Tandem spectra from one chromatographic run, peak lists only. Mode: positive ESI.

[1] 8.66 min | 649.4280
649.428 (999)
647.433 (44)
646.448 (21)
646.407 (21)
338.113 (109)
337.111 (551)
312.304 (26)
311.300 (114)
310.287 (19)
309.286 (93)

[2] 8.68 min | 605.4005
605.402 (999)
603.794 (13)
603.585 (19)
603.396 (50)
602.904 (16)
602.424 (34)
601.854 (13)
569.325 (12)
553.271 (19)
479.266 (14)
428.739 (16)
428.237 (23)
365.144 (56)
337.114 (18)
312.302 (30)
311.300 (110)
310.287 (50)
309.284 (152)
177.119 (12)
144.082 (11)
133.087 (17)
90.978 (23)

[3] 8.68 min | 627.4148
627.414 (999)
625.409 (27)
625.046 (21)
624.904 (13)
624.454 (15)
624.393 (16)
624.049 (124)
623.903 (16)
560.030 (10)
542.022 (19)
485.307 (8)
480.003 (8)
450.256 (8)
445.281 (7)
337.109 (9)
317.180 (7)
312.302 (39)
311.301 (123)
166.092 (9)
133.089 (14)
115.077 (26)
89.061 (15)

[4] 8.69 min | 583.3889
583.388 (999)
581.884 (14)
581.456 (26)
581.373 (41)
580.406 (24)
580.372 (21)
558.026 (28)
407.230 (14)
348.909 (17)
337.106 (13)
312.296 (22)
311.301 (144)
309.282 (13)
267.163 (39)
177.118 (13)
149.062 (13)

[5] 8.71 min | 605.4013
605.402 (999)
603.578 (8)
603.416 (33)
602.907 (9)
602.430 (19)
553.261 (7)
507.268 (12)
428.242 (10)
366.143 (9)
365.139 (38)
312.304 (15)
311.300 (81)
310.288 (30)
309.285 (213)
267.169 (7)
261.111 (10)
133.089 (10)
90.977 (12)
89.061 (12)

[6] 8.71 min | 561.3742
561.375 (999)
559.404 (82)
558.460 (29)
558.390 (17)
384.214 (29)
351.294 (17)
349.280 (40)
348.906 (14)
335.223 (19)
312.303 (18)
311.300 (123)
310.287 (39)
309.283 (142)
308.915 (21)
240.923 (25)
233.117 (46)
226.955 (22)
220.941 (16)
133.090 (16)

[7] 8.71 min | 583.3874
583.388 (999)
581.875 (23)
581.394 (47)
580.416 (23)
558.026 (24)
518.342 (14)
515.318 (17)
406.233 (17)
312.303 (23)
311.300 (102)
267.163 (35)
240.926 (19)
149.062 (23)
144.080 (19)
133.088 (14)

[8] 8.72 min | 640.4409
640.441 (999)
638.934 (48)
638.525 (17)
638.433 (82)
638.369 (19)
637.915 (30)
637.508 (55)
637.444 (89)
624.204 (35)
606.408 (31)
605.903 (116)
605.400 (151)
605.343 (22)
604.414 (19)
590.891 (21)
590.394 (22)
529.389 (17)
525.294 (18)
503.385 (15)
503.332 (15)
345.214 (20)
337.108 (33)
325.208 (59)
317.180 (24)
309.282 (25)
305.160 (36)
285.214 (21)
133.091 (24)

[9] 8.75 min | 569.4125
569.413 (999)
567.402 (14)
567.319 (8)
566.389 (7)
322.869 (7)
309.286 (5)
284.300 (6)
226.956 (19)
158.967 (12)
90.977 (9)

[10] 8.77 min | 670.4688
670.469 (999)
668.534 (6)
668.461 (6)
668.412 (9)
667.905 (9)
667.524 (7)
667.426 (10)
563.388 (6)
447.298 (8)
389.259 (11)
117.094 (9)

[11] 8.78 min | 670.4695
670.470 (999)
668.455 (6)
667.519 (9)
667.440 (6)
563.385 (5)
505.344 (5)
447.301 (8)
407.214 (9)
175.137 (6)
117.093 (10)

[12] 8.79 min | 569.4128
569.412 (999)
567.434 (10)
567.391 (13)
567.361 (9)
566.398 (5)
226.955 (25)
158.966 (9)

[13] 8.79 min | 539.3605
539.359 (999)
537.623 (101)
537.384 (130)
536.621 (163)
536.481 (33)
536.363 (61)
475.315 (31)
362.200 (29)
337.115 (33)
312.304 (41)
311.301 (103)
282.321 (35)
282.278 (30)
158.967 (30)

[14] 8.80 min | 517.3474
517.351 (999)
515.383 (134)
515.339 (67)
479.285 (37)
475.324 (104)
340.191 (35)
312.299 (37)
311.303 (70)
310.285 (72)
309.284 (598)
163.149 (48)

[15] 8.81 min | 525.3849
525.386 (999)
523.610 (146)
522.608 (316)
522.500 (10)
112.088 (15)

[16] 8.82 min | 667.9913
666.457 (370)
665.815 (305)
665.611 (322)
665.497 (835)
665.452 (999)
665.023 (278)
664.608 (405)
664.478 (727)
621.441 (500)
563.388 (460)
505.346 (523)
447.303 (771)
407.211 (751)
389.260 (592)
371.246 (261)
309.278 (629)
186.131 (355)
175.137 (631)
117.091 (594)

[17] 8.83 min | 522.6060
522.607 (999)
520.497 (140)
520.383 (26)
519.479 (14)
519.376 (27)
519.337 (27)
479.276 (23)
322.874 (10)
310.287 (32)
309.285 (148)
270.321 (32)
184.075 (9)
112.089 (32)
70.066 (12)

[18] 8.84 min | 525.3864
525.386 (999)
523.612 (242)
523.405 (14)
523.366 (13)
522.607 (411)
112.088 (15)

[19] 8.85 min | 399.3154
399.316 (999)
397.335 (126)
397.304 (49)

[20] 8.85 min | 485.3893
485.389 (999)
483.356 (156)
482.359 (145)
445.309 (65)

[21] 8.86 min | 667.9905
666.459 (212)
665.615 (149)
665.505 (449)
665.435 (419)
665.191 (280)
664.938 (496)
664.683 (722)
664.432 (999)
664.179 (147)
653.178 (168)
621.435 (163)
563.385 (154)
505.341 (122)
459.330 (294)
447.298 (184)
407.214 (117)
389.255 (143)
313.200 (115)
309.288 (316)
175.135 (210)
117.093 (181)

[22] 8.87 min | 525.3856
525.385 (999)
523.610 (168)
523.402 (16)
523.369 (13)
522.606 (384)
522.502 (18)
112.089 (19)

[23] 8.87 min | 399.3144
399.315 (999)
397.333 (228)
184.077 (41)

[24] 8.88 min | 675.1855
675.188 (580)
673.497 (432)
673.382 (207)
672.970 (58)
672.477 (255)
671.972 (627)
671.471 (695)
670.968 (69)
407.208 (90)
366.144 (94)
365.141 (999)
351.248 (84)
338.118 (57)
337.110 (439)
329.236 (84)
310.290 (41)
309.284 (92)
307.220 (62)
285.211 (45)
233.084 (66)

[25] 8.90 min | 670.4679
670.467 (999)
668.958 (18)
668.635 (13)
668.456 (26)
668.409 (18)
668.231 (19)
668.019 (12)
667.956 (29)
667.469 (68)
667.428 (64)
667.095 (49)
653.672 (28)
653.423 (69)
653.177 (38)
652.922 (42)
619.417 (19)
481.275 (15)
459.332 (34)
447.299 (17)
365.141 (15)
309.285 (42)
307.224 (15)
285.211 (20)
115.076 (19)

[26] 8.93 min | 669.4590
669.461 (999)
667.749 (26)
667.451 (95)
667.397 (54)
667.099 (58)
666.946 (16)
666.757 (54)
666.491 (27)
656.823 (26)
656.622 (26)
653.936 (27)
653.677 (35)
653.427 (50)
653.175 (60)
652.933 (72)
633.928 (16)
633.419 (20)
619.422 (16)
460.337 (18)
459.332 (53)
365.145 (20)
309.280 (23)
307.222 (16)
177.114 (23)
143.107 (18)

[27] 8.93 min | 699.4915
699.490 (999)
697.970 (36)
697.794 (9)
697.697 (41)
697.467 (96)
697.195 (73)
697.124 (21)
696.954 (58)
696.800 (15)
696.701 (11)
696.464 (34)
686.450 (11)
686.206 (22)
685.938 (18)
683.039 (10)
664.185 (11)
663.934 (12)
563.383 (9)
505.343 (11)
459.335 (14)
389.261 (11)
349.191 (21)
311.301 (30)
226.955 (16)
184.076 (307)
124.999 (11)
117.092 (12)

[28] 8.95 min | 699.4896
699.491 (999)
697.968 (11)
697.470 (36)
697.203 (17)
696.957 (13)
696.797 (7)
696.474 (15)
686.700 (7)
686.194 (9)
682.825 (6)
679.461 (5)
664.443 (5)
634.451 (5)
563.383 (7)
505.341 (7)
447.299 (11)
401.235 (7)
389.258 (10)
380.253 (5)
349.194 (7)
312.300 (5)
311.299 (14)
309.282 (6)
226.955 (11)
184.077 (130)
175.135 (8)
157.102 (5)
133.085 (8)
117.093 (5)

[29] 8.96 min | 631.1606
631.162 (969)
629.472 (999)
628.463 (135)
608.059 (82)
559.362 (65)
333.213 (76)
329.740 (66)
329.238 (137)
317.176 (68)
311.293 (64)
309.285 (306)
307.224 (121)
285.209 (127)
239.152 (79)
226.957 (179)
101.061 (73)

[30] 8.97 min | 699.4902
699.491 (999)
697.979 (12)
697.473 (16)
696.953 (8)
696.475 (7)
664.446 (5)
563.383 (8)
505.340 (8)
447.301 (7)
389.256 (5)
349.192 (7)
311.301 (14)
226.953 (6)
184.076 (79)
175.136 (7)
117.092 (9)

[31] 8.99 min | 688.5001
686.964 (769)
686.466 (999)
686.200 (146)
686.110 (83)
685.962 (118)
685.492 (391)
679.475 (167)
674.432 (93)
674.236 (76)
673.812 (84)
655.486 (85)
655.446 (114)
653.184 (102)
652.919 (83)
622.431 (83)
621.433 (151)
564.391 (82)
563.380 (254)
506.337 (148)
505.344 (299)
487.341 (84)
448.300 (93)
447.299 (261)
390.260 (95)
389.258 (369)
371.249 (109)
331.214 (141)
313.202 (141)
309.284 (93)
233.180 (165)
186.127 (105)
175.136 (237)
157.126 (102)
157.106 (202)
117.092 (337)
99.080 (79)

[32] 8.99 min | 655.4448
655.445 (999)
653.939 (93)
653.677 (140)
653.428 (440)
653.282 (25)
653.176 (431)
652.924 (351)
652.750 (43)
652.664 (51)
652.452 (87)
652.307 (26)
652.085 (24)
642.417 (54)
642.167 (74)
641.917 (57)
633.445 (22)
632.440 (40)
373.264 (34)
339.118 (65)
338.115 (357)
337.109 (399)
311.302 (92)
309.285 (48)
307.726 (22)
307.224 (32)
305.164 (85)
133.092 (44)

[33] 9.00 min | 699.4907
699.490 (999)
697.468 (9)
697.202 (7)
696.960 (5)
621.434 (6)
563.386 (6)
505.345 (7)
447.300 (9)
389.258 (6)
184.077 (46)
117.091 (5)

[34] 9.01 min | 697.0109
695.476 (999)
694.463 (563)
693.993 (220)
693.940 (279)
693.465 (816)
682.638 (241)
679.466 (433)
621.423 (375)
563.387 (317)
506.344 (244)
505.344 (590)
447.298 (873)
401.235 (228)
389.255 (625)
331.217 (273)
313.206 (231)
311.297 (221)
309.285 (420)
186.127 (507)
175.134 (483)
117.093 (611)

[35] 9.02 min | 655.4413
655.443 (999)
653.679 (125)
653.433 (411)
653.359 (60)
653.173 (325)
653.111 (33)
652.928 (230)
652.665 (40)
652.436 (90)
642.424 (45)
642.169 (72)
641.916 (47)
639.205 (32)
632.949 (42)
632.443 (56)
620.923 (22)
620.428 (50)
619.892 (25)
339.114 (143)
338.114 (493)
337.110 (487)
329.235 (32)
309.281 (59)
305.162 (56)

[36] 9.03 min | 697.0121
695.470 (638)
694.463 (570)
693.952 (257)
693.686 (275)
693.464 (805)
679.468 (364)
664.438 (303)
621.430 (430)
564.391 (253)
563.387 (462)
505.343 (834)
447.302 (796)
401.239 (331)
389.258 (999)
371.246 (248)
331.215 (465)
313.206 (310)
309.283 (785)
226.953 (244)
186.125 (340)
175.136 (390)
157.105 (260)
117.092 (584)

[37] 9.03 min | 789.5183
789.522 (999)
787.559 (39)
786.519 (20)
771.243 (31)
770.991 (37)
770.746 (49)
770.492 (25)
759.486 (19)
745.488 (22)
445.235 (19)
437.243 (24)
351.250 (31)
329.238 (46)
310.285 (32)
309.284 (228)
226.956 (23)
195.125 (24)
184.074 (23)
177.114 (22)
133.087 (75)
89.062 (32)

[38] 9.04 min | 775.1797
775.181 (999)
773.536 (34)
773.004 (14)
772.497 (79)
771.997 (135)
771.496 (117)
759.978 (19)
759.733 (21)
759.492 (25)
737.976 (11)
731.489 (13)
731.148 (19)
730.820 (19)
437.243 (14)
351.251 (31)
329.741 (14)
329.239 (39)
310.286 (34)
309.283 (135)
307.221 (22)
133.088 (45)
89.059 (28)

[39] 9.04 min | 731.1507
731.155 (999)
729.501 (162)
729.011 (102)
728.506 (153)
728.160 (33)
727.971 (159)
727.525 (89)
727.482 (98)
719.446 (37)
716.217 (47)
715.958 (37)
715.723 (47)
715.463 (36)
707.477 (34)
706.496 (34)
700.987 (45)
700.498 (204)
699.992 (571)
699.490 (690)
698.980 (66)
698.488 (71)
668.510 (43)
544.511 (51)
310.284 (71)
309.284 (304)
184.073 (45)

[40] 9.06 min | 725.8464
725.846 (999)
723.537 (26)
723.497 (29)
723.412 (42)
723.207 (21)
722.478 (30)
708.714 (18)
708.461 (40)
708.206 (30)
707.968 (36)
706.498 (21)
702.469 (28)
702.130 (54)
701.807 (86)
701.470 (81)
668.497 (22)
667.503 (23)
666.495 (46)
563.384 (18)
544.519 (26)
543.503 (20)
542.501 (49)
496.832 (23)
496.340 (28)
467.322 (25)
438.293 (17)
409.273 (23)
309.283 (89)
157.107 (23)
146.983 (32)
133.090 (21)

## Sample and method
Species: Homo sapiens
Acquired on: impact
Material: feces
Clinical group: healthy
Method: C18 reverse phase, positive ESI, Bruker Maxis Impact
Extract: methanol-water (1:1)
Study: SEED Grants - - Fecal
